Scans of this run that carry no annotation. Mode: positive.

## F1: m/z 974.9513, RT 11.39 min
971.792	3
957.886	9
939.875	1
729.675	2
715.659	12
703.659	15
701.644	37
689.643	19
687.628	16
677.646	1
675.627	100
673.612	6
661.612	8
659.596	2
649.611	1
647.597	6
645.581	1
633.583	1
631.561	2
619.564	3
617.546	3
605.548	4
603.534	35
591.533	18
589.518	11
577.518	36
575.502	9
563.503	21
549.486	3
265.252	2

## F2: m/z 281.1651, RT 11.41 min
281.167	20
207.092	18
206.092	9
205.088	4
198.125	1
197.104	2
151.028	100
150.027	83
149.023	53
123.034	3
122.031	4
121.028	4
93.036	1

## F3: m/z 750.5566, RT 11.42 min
750.561	100
733.697	3
733.669	3
715.648	1
677.291	1
371.359	29
370.357	53
369.351	33
367.326	1
363.336	1
315.303	1
289.278	1
288.282	1
287.270	1
260.253	1
244.217	1
236.254	1
235.239	1
233.234	1
230.200	1
220.210	1
217.188	1
215.181	1
204.183	1
190.167	1
167.173	1
165.162	1
161.136	1
151.144	1
149.129	1
147.117	2
136.122	1
135.118	1
109.101	1
88.113	10

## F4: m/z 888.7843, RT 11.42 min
871.943	2
871.780	5
871.749	10
853.740	3
806.694	10
806.654	4
806.572	2
787.622	2
619.580	3
617.546	10
615.530	14
603.536	45
603.494	4
601.518	5
591.552	3
591.531	7
589.518	100
577.517	9
575.504	5
565.548	2
565.523	3
565.500	3
564.506	2
563.525	3
563.502	3
563.481	2
561.472	5

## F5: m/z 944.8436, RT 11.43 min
944.857	100
927.869	4
927.821	1
699.605	1
675.610	1
673.592	18
671.647	1
671.583	15
659.604	1
649.583	1
647.653	1
647.565	1
645.613	28
645.547	4
643.578	1
631.556	5
630.557	3
629.546	2
623.577	6
622.623	1
621.561	4
619.619	1
619.563	4
617.552	2
617.522	1
603.530	4
602.528	1
369.353	4
367.341	1
365.328	1
243.209	1
59.063	1

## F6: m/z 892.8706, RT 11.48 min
875.902	2
875.842	13
875.766	1
875.716	1
857.710	5
857.683	1
845.666	3
827.693	4
827.662	3
827.638	2
647.633	11
623.583	3
621.622	58
619.699	1
619.599	100
619.546	1
605.547	12
604.545	5
603.534	1
593.585	57
592.540	10
591.544	8
591.525	2
579.545	1
578.498	1
577.525	19
575.515	1
565.529	3
565.500	3
549.489	12
369.361	2

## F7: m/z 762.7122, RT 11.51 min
762.712	59
745.687	11
745.451	1
383.366	43
381.366	2
381.343	2
369.401	1
369.351	100
363.317	2
313.287	4
301.285	8
287.277	3
273.261	4
247.246	1
243.217	1
233.225	1
219.214	1
215.179	1
203.181	1
189.165	2
185.074	2
184.073	10
161.129	3
147.118	3
135.117	1
133.102	1
123.121	1

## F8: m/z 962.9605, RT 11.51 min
959.826	4
945.884	5
717.676	12
691.659	10
689.642	91
663.627	100
661.613	17
635.599	4
633.582	4
607.566	1
605.550	9
579.532	7
577.517	88
551.504	16
549.488	17
425.397	1
313.275	1
265.253	2
239.237	2

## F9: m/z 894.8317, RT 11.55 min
877.828	5
877.797	3
859.743	1
859.700	3
834.814	1
829.669	2
649.593	33
625.536	1
623.575	67
621.613	1
621.558	100
612.595	2
607.559	3
595.544	88
579.531	5
565.508	1
552.504	2
513.483	1
513.459	2
509.464	4
471.425	3
448.271	1
445.399	1
431.394	1
369.351	18
367.334	7
257.220	1
243.214	2
229.192	1
219.206	2
215.179	1
203.173	2
201.162	3
175.146	2
161.132	4
135.117	2

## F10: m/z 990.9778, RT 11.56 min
987.763	3
973.907	9
719.680	14
718.674	9
717.665	16
716.662	9
715.659	2
691.649	100
690.646	90
689.642	30
688.628	2
665.630	3
664.627	3
663.617	3
662.616	2
661.608	1
607.555	2
606.555	2
605.540	45
604.536	51
603.533	21
579.522	9
578.520	12
577.511	12
576.505	10
575.503	4
265.251	2

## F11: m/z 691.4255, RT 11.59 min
691.422	30
674.599	1
413.267	100
301.141	30

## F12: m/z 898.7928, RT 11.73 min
898.787	100
881.765	2
881.737	2
881.607	1
863.723	2
629.544	2
627.533	4
625.592	11
625.517	1
603.542	2
601.522	4
599.503	5
577.539	1
577.520	1
575.502	15
573.476	1
549.500	1
547.462	1
470.287	1
369.351	3
339.286	2
289.255	2
135.116	1
131.084	1

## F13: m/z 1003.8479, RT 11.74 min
1003.839	5
986.917	5
732.695	6
731.682	3
730.672	5
718.676	15
717.679	5
716.666	2
706.680	2
704.661	100
703.662	43
690.646	4
678.650	7
677.642	4
676.635	2
675.636	2
618.549	3
604.538	40
603.535	28
592.539	3
590.519	11
589.519	7
576.503	2
575.500	2

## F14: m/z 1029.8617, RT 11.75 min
1029.854	22
1012.934	26
969.800	8
756.694	6
744.700	6
732.685	8
730.679	100
729.674	38
718.677	16
717.674	7
716.668	8
704.661	89
703.659	33
702.647	8
678.646	8
644.567	8
643.560	5
630.552	56
629.551	33
617.552	4
616.536	12
615.536	8
604.537	13
603.527	10

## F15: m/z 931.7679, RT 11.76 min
931.761	45
914.827	10
658.582	3
657.581	2
649.590	11
632.568	100
631.567	44
630.555	2
629.546	2
606.553	5
605.542	5
604.538	46
603.536	25
578.516	2

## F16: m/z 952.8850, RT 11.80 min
935.806	21
917.811	4
679.629	3
679.576	4
655.551	5
653.601	67
653.552	17
652.601	100
651.595	81
650.589	28
649.588	6
629.548	38
627.530	14
626.590	4
603.537	19
601.517	6
575.504	5
339.285	5
289.256	3

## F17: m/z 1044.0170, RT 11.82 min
1040.635	3
1026.949	18
1008.938	2
772.725	3
770.706	5
769.706	1
744.692	100
743.689	47
742.678	2
718.678	7
717.671	3
716.662	43
715.658	21
690.647	8
689.639	4
688.630	7
687.624	4
660.598	7
659.594	4
658.581	5
657.580	2
632.568	37
631.565	25
630.550	2
629.548	2
604.537	34
603.534	26

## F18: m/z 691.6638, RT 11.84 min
691.657	81
413.266	100
411.940	1
301.141	31

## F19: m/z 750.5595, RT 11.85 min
750.558	100
748.163	2
733.683	2
369.352	25
361.280	1
313.291	1
247.247	1
175.150	1
161.130	2
88.113	9

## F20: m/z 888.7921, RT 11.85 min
888.797	100
871.833	1
871.804	1
871.770	3
629.539	3
619.557	1
617.585	1
617.540	3
615.522	1
603.535	14
603.513	4
601.526	3
591.552	1
591.528	1
589.561	1
589.518	28
577.513	2
575.498	4
565.515	2
563.514	3
535.461	1
339.289	1

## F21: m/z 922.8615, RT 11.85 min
922.860	69
651.606	3
649.591	43
623.575	100
621.560	4
541.495	1
473.433	1
369.352	2
367.336	3
257.227	1
201.165	1

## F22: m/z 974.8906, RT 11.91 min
974.891	100
957.875	1
701.623	12
687.619	1
677.623	2
675.608	69
673.598	1
651.609	6
649.593	28
647.577	8
623.575	21
621.557	2
595.541	1
369.352	3
367.338	2

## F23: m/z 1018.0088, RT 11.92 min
1014.706	2
1000.940	5
746.710	6
745.711	2
744.695	8
743.695	3
720.696	1
718.682	100
717.678	46
716.666	3
715.661	1
692.667	11
691.659	5
690.648	6
689.648	2
632.569	3
631.569	2
606.554	2
605.550	2
604.541	49
603.536	36
576.508	2
575.506	2

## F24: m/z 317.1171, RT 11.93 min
317.116	100
258.258	3
257.138	2
256.989	1
256.974	8
256.967	1
135.116	1
128.955	2
88.109	5

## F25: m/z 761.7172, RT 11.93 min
761.718	100
759.165	2
649.557	2
595.537	3
593.531	1
485.450	2
485.417	3
473.433	8
369.370	2
369.349	11
367.332	7
185.076	6
184.072	39
175.149	2

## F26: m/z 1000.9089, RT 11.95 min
1000.906	100
701.624	87
677.625	7
675.606	3
673.595	5
649.593	21
647.575	1
623.577	7
621.567	3
547.453	1
369.355	1

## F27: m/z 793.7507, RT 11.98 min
793.742	100
783.677	13
750.531	5
750.509	3
652.535	46
651.524	6
604.552	12
604.531	3
576.484	12
550.483	6
522.456	14
521.458	16
494.436	5
494.405	21
409.384	10
59.073	2
59.064	6

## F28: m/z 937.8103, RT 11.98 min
937.821	100
934.829	1
879.779	1
678.629	1
664.617	1
652.613	1
651.612	1
650.595	14
649.606	2
649.583	4
638.594	13
637.593	5
636.582	1
635.586	1
624.587	2
624.563	1
623.593	1
623.565	2
610.549	1
368.340	1

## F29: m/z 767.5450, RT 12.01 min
767.539	100
750.571	1
750.523	2
750.498	4
749.624	1
652.573	1
629.754	1
626.590	1
626.527	32
625.534	1
624.553	1
578.540	1
578.520	1
578.504	1
522.454	1
485.286	1
399.380	1
370.354	1
369.340	2
340.298	2
339.299	1
292.242	1
175.101	1

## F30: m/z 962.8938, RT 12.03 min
962.886	100
945.845	1
877.736	1
689.653	3
689.625	2
677.613	2
675.611	6
663.609	32
651.609	1
649.592	21
647.585	1
637.594	3
635.576	5
623.570	1
621.574	1
577.519	3
551.489	1
369.351	2
367.336	1

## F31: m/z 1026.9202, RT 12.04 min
1026.926	100
1023.647	1
1023.596	1
1009.930	1
1009.890	1
727.641	13
703.647	1
701.628	4
699.612	5
677.620	2
675.608	2
673.592	11
671.581	1
651.612	3
649.595	16
647.577	2
645.555	1
623.576	7
621.560	2
369.355	2
367.340	1

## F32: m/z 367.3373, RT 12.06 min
367.336	6
322.309	2
301.148	1
280.095	1
89.116	35
88.113	100

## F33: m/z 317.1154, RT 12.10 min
317.115	100
282.242	1
282.172	2
256.965	10
221.016	1
211.001	3
185.100	2
128.952	2
98.978	1
88.114	4

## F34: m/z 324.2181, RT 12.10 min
324.218	100
307.254	2
307.236	4
289.200	4
282.185	1
282.167	5
282.135	3
279.155	55
264.030	4
237.169	1
237.124	4
223.110	7
205.088	19
199.073	1
181.102	2
181.066	3
149.023	80
113.058	1
88.109	2
86.100	4
84.082	1

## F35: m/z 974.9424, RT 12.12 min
971.744	2
957.924	11
957.848	3
703.690	1
701.674	21
701.619	4
675.656	100
674.597	1
673.591	46
651.646	2
651.615	4
651.586	1
649.653	10
649.592	20
647.664	2
647.627	7
647.567	4
631.591	1
631.554	2
629.565	3
627.537	1
623.584	2
623.567	3
621.634	2
621.612	2
619.575	2
605.558	1
603.537	9
591.502	2
577.507	2
567.508	1
369.353	14
367.337	3
365.321	1
215.174	3
88.111	2

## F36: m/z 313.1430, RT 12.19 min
313.144	38
296.210	2
295.186	2
281.248	2
269.039	4
239.080	6
239.065	1
212.134	8
211.128	4
205.088	25
187.036	4
151.112	2
149.023	100
147.120	2
105.030	5
102.127	4
91.055	82
88.117	2
84.080	1
65.038	1
59.067	1
57.072	2

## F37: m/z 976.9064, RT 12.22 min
976.905	100
677.624	63
675.609	2
651.608	5
649.592	98
623.576	4
621.563	7
595.537	1
369.351	1
367.335	2

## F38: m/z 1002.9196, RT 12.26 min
1002.922	100
985.896	1
705.651	1
703.635	26
701.627	1
677.624	10
675.603	24
651.606	4
649.591	40
647.576	6
623.576	8
621.560	6
603.532	1
369.351	1
367.334	1

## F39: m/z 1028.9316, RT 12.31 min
1028.939	100
1011.916	1
729.657	8
705.657	2
703.642	1
701.625	14
677.625	7
675.609	3
673.593	1
651.608	1
649.592	65
647.578	3
623.577	5
621.563	3
367.336	1

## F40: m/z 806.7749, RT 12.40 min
806.770	60
789.753	5
785.729	1
771.431	1
747.499	7
743.457	2
681.303	1
623.511	5
535.474	1
414.263	1
395.363	1
369.351	100
368.195	1
367.337	2
287.275	1
273.255	1
259.244	1
243.212	1
233.228	1
184.071	3
175.147	1
147.117	1

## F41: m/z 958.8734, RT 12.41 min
958.877	100
955.738	1
941.857	2
785.720	1
687.624	2
685.615	1
663.464	1
661.615	1
659.596	22
658.586	2
657.583	1
633.576	2
631.565	10
630.547	1
629.560	1
605.546	2
604.529	1
603.536	9
577.536	1
577.513	1
575.499	1

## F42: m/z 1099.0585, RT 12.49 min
1082.014	14
827.788	4
825.769	3
799.756	80
771.723	8
743.694	10
717.678	4
715.661	89
713.645	6
689.645	10
687.629	100
685.612	3
659.599	7

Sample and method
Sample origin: Homo sapiens
Study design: Lipidomics of HuH-7_Lok liver cell lines with stable overexpression or shRNA knockdown of NAFLD-associated genes such as PNPLA3, GCKR, PPP1R3B and TM6SF2. All cells were loaded with oleate-BSA before collection. The design compares modified lines with vector or non-targeting controls.
Treatment: BSA-oleate
Strain: HuH-7_Lok
Genotype: GCKR knockdown (shRNA)
Dose: 200 µM oleate for 24 h
Medium: delipidated serum DMEM
Material: HuH-7_Lok liver cell line cells
Project: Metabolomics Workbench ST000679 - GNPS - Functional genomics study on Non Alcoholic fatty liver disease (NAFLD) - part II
